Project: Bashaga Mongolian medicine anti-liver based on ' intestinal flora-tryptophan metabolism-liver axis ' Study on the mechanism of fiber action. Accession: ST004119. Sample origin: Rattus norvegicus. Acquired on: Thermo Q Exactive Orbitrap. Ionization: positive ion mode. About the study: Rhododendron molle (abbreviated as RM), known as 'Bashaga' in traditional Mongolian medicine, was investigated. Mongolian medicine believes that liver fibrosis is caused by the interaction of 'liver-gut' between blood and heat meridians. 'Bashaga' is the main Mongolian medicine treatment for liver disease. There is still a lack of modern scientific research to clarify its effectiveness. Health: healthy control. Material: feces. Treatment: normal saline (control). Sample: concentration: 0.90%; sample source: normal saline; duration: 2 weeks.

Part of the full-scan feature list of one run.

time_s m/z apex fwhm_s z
483 630.443 4.8e5 7 -
483 112.520 4.4e5 13 -
483 221.117 4.3e5 9 -
483 335.280 3.8e5 9 -
483 490.291 3.8e5 11 -
483 197.154 2.6e5 22 -
483 607.456 2.3e5 11 -
483 327.290 1.9e5 13 -
483 787.452 1.7e5 33 -
483 515.278 1.6e5 11 -
485 330.264 2.3e6 9 1
485 351.251 1.6e6 11 -
485 311.258 6.4e5 20 -
485 355.178 6.2e5 11 -
485 312.254 4.5e5 9 -
485 453.337 2.5e5 11 -
485 357.174 2.0e5 17 -
485 506.325 1.4e5 13 -
485 499.340 1.4e5 15 -
485 527.850 1.3e5 35 -
485 397.347 1.3e5 11 -
487 586.416 5.3e5 11 -
487 110.522 2.5e5 24 -
487 445.368 2.0e5 11 -
487 147.121 1.2e5 39 -
489 423.363 9.8e5 11 -
489 322.274 9.3e5 9 -
489 603.426 2.8e5 11 -
489 418.270 2.7e5 109 -
489 614.411 1.6e5 11 -
489 382.244 1.4e5 37 -
489 131.165 1.2e5 83 -
491 717.396 8.0e5 20 1
491 542.390 7.1e5 9 -
491 481.293 2.6e5 20 -
491 365.136 2.3e5 9 -
491 217.159 2.1e5 11 -
491 166.983 1.5e5 39 -
491 109.516 1.3e5 35 -
491 632.362 1.2e5 44 -
